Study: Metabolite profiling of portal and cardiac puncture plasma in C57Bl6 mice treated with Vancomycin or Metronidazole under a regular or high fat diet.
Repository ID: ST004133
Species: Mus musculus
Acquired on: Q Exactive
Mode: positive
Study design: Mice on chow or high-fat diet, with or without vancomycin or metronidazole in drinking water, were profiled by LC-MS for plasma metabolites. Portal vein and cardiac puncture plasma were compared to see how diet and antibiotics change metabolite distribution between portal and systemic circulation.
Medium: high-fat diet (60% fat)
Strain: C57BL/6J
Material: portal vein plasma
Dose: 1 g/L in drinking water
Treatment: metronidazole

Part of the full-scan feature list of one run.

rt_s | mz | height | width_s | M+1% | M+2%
221 | 251.076 | 2.0e6 | 17 | - | -
222 | 176.037 | 2.8e6 | 12 | - | -
222 | 222.024 | 3.3e5 | 12 | - | -
222 | 242.030 | 2.5e5 | 13 | - | -
222 | 115.050 | 5.3e5 | 18 | - | -
222 | 116.045 | 1.5e6 | 3 | - | -
222 | 247.091 | 9.2e5 | 18 | - | -
223 | 134.026 | 7.6e5 | 8 | - | -
223 | 338.176 | 2.3e5 | 10 | - | -
223 | 130.049 | 1.1e6 | 2 | - | -
223 | 224.040 | 4.9e5 | 12 | - | -
223 | 226.142 | 2.2e5 | 14 | - | -
224 | 124.052 | 4.8e5 | 10 | - | -
224 | 529.357 | 2.6e5 | 11 | - | -
224 | 275.104 | 2.5e5 | 16 | - | -
224 | 310.145 | 8.1e5 | 8 | 12 | -
224 | 309.149 | 4.1e5 | 7 | - | -
224 | 238.143 | 2.3e5 | 11 | - | -
224 | 414.118 | 5.9e5 | 7 | 14 | -
224 | 356.261 | 2.2e5 | 19 | - | -
225 | 210.113 | 9.8e5 | 7 | - | -
225 | 308.129 | 3.8e5 | 9 | - | -
225 | 413.122 | 4.6e5 | 8 | - | -
225 | 342.116 | 2.7e5 | 6 | - | -
226 | 147.076 | 3.3e6 | 13 | - | -
226 | 313.089 | 7.5e5 | 8 | - | -
226 | 193.087 | 7.5e5 | 6 | - | -
226 | 208.098 | 4.5e5 | 8 | - | -
226 | 209.117 | 3.0e5 | 6 | - | -
226 | 158.080 | 2.5e5 | 10 | - | -
226 | 293.119 | 2.2e5 | 9 | - | -
226 | 129.065 | 3.1e6 | 9 | - | -
226 | 137.045 | 1.7e6 | 17 | - | -
226 | 314.085 | 1.4e6 | 7 | 7 | -
226 | 185.127 | 7.2e5 | 11 | - | -
226 | 123.050 | 4.5e5 | 4 | - | -
226 | 123.060 | 2.6e5 | 3 | - | -
226 | 123.059 | 4.0e5 | 4 | - | -
226 | 210.140 | 2.8e5 | 15 | - | -
227 | 144.981 | 3.4e5 | 1 | - | -
227 | 154.037 | 2.2e5 | 15 | - | -
228 | 209.137 | 2.6e6 | 15 | - | -
228 | 154.043 | 7.5e5 | 15 | 11 | -
228 | 159.076 | 3.9e5 | 13 | - | -
229 | 123.050 | 2.5e5 | 3 | - | -
229 | 250.986 | 3.1e5 | 33 | - | -
229 | 184.046 | 4.5e5 | 34 | - | -
229 | 132.065 | 3.1e5 | 11 | - | -
230 | 162.075 | 3.2e5 | 13 | - | -
230 | 614.479 | 2.4e5 | 20 | - | -
230 | 141.040 | 2.2e5 | 18 | - | -
231 | 194.066 | 2.7e5 | 10 | - | -
231 | 168.122 | 7.2e5 | 15 | - | -
231 | 230.101 | 9.7e5 | 12 | - | -
231 | 89.059 | 2.7e5 | 18 | - | -
232 | 152.099 | 2.3e5 | 14 | - | -
232 | 133.085 | 4.3e5 | 17 | - | -
233 | 131.533 | 3.1e5 | 1 | - | -
234 | 212.091 | 2.6e5 | 12 | 14 | -
234 | 151.096 | 3.5e6 | 16 | - | -
235 | 162.054 | 2.9e5 | 11 | - | -
235 | 86.060 | 5.1e5 | 8 | - | -
237 | 139.049 | 8.8e5 | 2 | - | -
237 | 369.349 | 2.8e5 | 2 | - | -
237 | 250.105 | 2.2e5 | 2 | - | -
237 | 762.550 | 2.5e5 | 16 | - | -
238 | 448.335 | 7.1e5 | 13 | 19 | -
238 | 498.285 | 5.9e5 | 14 | - | -
238 | 480.275 | 5.7e5 | 13 | 32 | -
238 | 419.313 | 4.0e5 | 14 | - | -
238 | 252.158 | 3.8e5 | 10 | - | -
238 | 135.101 | 2.8e5 | 75 | - | -
238 | 719.052 | 2.5e5 | 21 | - | -
238 | 283.048 | 2.5e5 | 19 | - | -
238 | 276.088 | 2.5e5 | 10 | - | -
238 | 139.049 | 1.2e6 | 2 | - | -
238 | 477.857 | 2.7e5 | 11 | - | -
239 | 121.039 | 5.6e5 | 9 | - | -
239 | 342.042 | 4.1e5 | 21 | - | -
240 | 477.355 | 5.7e5 | 13 | 17 | -
241 | 448.836 | 3.9e5 | 13 | - | -
241 | 177.043 | 3.6e5 | 20 | - | -
241 | 86.096 | 3.4e5 | 5 | - | -
241 | 506.376 | 3.1e5 | 10 | - | -
241 | 755.553 | 2.4e5 | 12 | - | -
241 | 287.042 | 2.8e5 | 20 | - | -
241 | 266.173 | 2.3e5 | 9 | - | -
242 | 284.205 | 7.0e5 | 13 | 17 | -
242 | 285.045 | 4.0e5 | 21 | - | -
242 | 188.106 | 2.4e5 | 6 | - | -
242 | 179.040 | 3.7e5 | 18 | - | -
242 | 267.178 | 1.8e6 | 13 | 15 | -
242 | 139.049 | 1.4e6 | 2 | - | -
242 | 338.048 | 1.2e6 | 21 | - | -
242 | 146.059 | 4.8e5 | 8 | 13 | -
242 | 442.057 | 3.0e5 | 18 | - | -
242 | 90.054 | 1.0e6 | 1 | - | -
243 | 139.049 | 1.4e6 | 3 | 7 | -
243 | 136.061 | 1.6e6 | 12 | 6 | -
243 | 219.075 | 1.1e6 | 46 | - | -
